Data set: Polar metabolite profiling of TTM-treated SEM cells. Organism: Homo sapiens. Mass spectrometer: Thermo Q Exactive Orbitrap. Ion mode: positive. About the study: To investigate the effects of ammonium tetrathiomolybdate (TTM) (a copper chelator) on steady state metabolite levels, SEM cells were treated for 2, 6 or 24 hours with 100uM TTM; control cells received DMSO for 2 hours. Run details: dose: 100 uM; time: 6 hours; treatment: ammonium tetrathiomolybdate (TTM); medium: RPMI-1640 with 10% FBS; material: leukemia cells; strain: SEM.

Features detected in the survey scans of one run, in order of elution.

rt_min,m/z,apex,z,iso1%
9.13,260.088,1.8e5,-,-
9.13,147.065,1.8e5,-,-
9.13,406.135,1.4e5,-,-
9.13,246.061,1.2e5,-,-
9.13,401.120,9.3e4,-,-
9.15,473.121,8.5e5,1,23
9.15,117.114,7.3e5,-,-
9.15,226.083,1.9e5,-,-
9.15,140.071,1.6e5,-,-
9.15,326.088,1.6e5,-,-
9.15,544.176,1.6e5,-,-
9.15,155.107,1.5e5,-,-
9.15,74.024,1.4e5,-,-
9.15,73.076,1.4e5,-,-
9.15,198.150,1.3e5,-,-
9.15,315.119,1.3e5,-,-
9.15,452.141,1.2e5,-,-
9.17,116.035,9.3e5,-,-
9.17,316.103,8.0e5,1,17
9.17,186.197,4.1e5,-,-
9.17,393.104,3.8e5,-,-
9.17,238.072,1.7e5,-,-
9.17,513.158,1.7e5,-,-
9.17,344.067,1.4e5,-,-
9.17,318.130,9.8e4,-,-
9.19,347.059,2.6e5,-,-
9.19,473.266,2.1e5,-,-
9.19,227.067,1.7e5,-,-
9.19,321.130,1.3e5,-,-
9.19,333.108,1.2e5,-,-
9.19,269.100,1.1e5,-,-
9.21,361.184,4.6e5,-,-
9.21,168.066,1.4e5,-,-
9.21,277.056,1.3e5,-,-
9.21,416.003,1.3e5,-,-
9.23,327.072,3.9e5,-,-
9.23,247.045,2.4e5,-,-
9.23,722.512,1.9e5,-,-
9.23,253.104,1.7e5,-,-
9.23,412.146,1.1e5,-,-
9.25,223.093,2.1e5,-,-
9.25,285.071,1.9e5,-,-
9.25,209.085,1.8e5,-,-
9.25,665.167,1.5e5,-,-
9.25,364.097,1.5e5,-,-
9.25,322.078,1.3e5,-,-
9.27,245.077,6.2e5,-,-
9.27,394.135,4.6e5,-,-
9.27,228.051,3.8e5,-,-
9.27,264.091,3.6e5,-,-
9.27,139.018,2.0e5,-,-
9.27,177.025,1.4e5,-,-
9.27,190.050,1.1e5,-,-
9.29,182.045,2.7e5,-,-
9.29,123.100,2.6e5,-,-
9.31,363.093,9.6e5,-,-
9.31,403.086,4.6e5,-,-
9.31,299.125,2.5e5,-,-
9.31,256.093,2.3e5,-,-
9.31,87.044,1.7e5,-,-
9.31,395.996,1.3e5,-,-
9.31,428.141,1.2e5,-,-
9.31,158.045,1.1e5,-,-
9.33,265.115,2.9e5,-,-
9.33,366.140,1.4e5,-,-
9.33,365.120,1.2e5,-,-
9.33,486.146,1.2e5,-,-
9.35,270.061,1.4e5,-,-
9.35,227.114,1.2e5,-,-
9.37,101.060,2.5e5,-,-
9.37,236.124,1.6e5,-,-
9.37,287.077,1.6e5,-,-
9.37,419.060,1.5e5,-,-
9.37,120.045,1.4e5,-,-
9.39,191.067,5.5e5,-,-
9.39,375.092,4.5e5,-,-
9.39,249.120,2.5e5,-,-
9.39,228.099,2.1e5,-,-
9.39,145.061,2.1e5,-,-
9.39,287.097,1.4e5,-,-
9.40,330.130,5.0e5,-,-
9.40,306.083,3.2e5,-,-
9.40,248.124,3.0e5,-,-
9.40,89.108,2.5e5,-,-
9.40,433.097,2.4e5,-,-
9.40,253.112,2.2e5,-,-
9.40,284.098,1.2e5,-,-
9.42,193.082,7.6e5,-,-
9.42,215.064,7.2e5,-,-
9.42,246.109,6.7e5,-,-
9.42,274.056,6.1e5,-,-
9.42,328.067,6.1e5,-,-
9.42,312.081,4.0e5,-,-
9.42,157.081,2.9e5,-,-
9.42,332.109,2.7e5,-,-
9.42,210.097,2.6e5,-,-
9.42,266.124,2.4e5,-,-
9.42,500.163,2.1e5,-,-
9.42,360.151,1.8e5,-,-
9.42,147.092,1.8e5,-,-
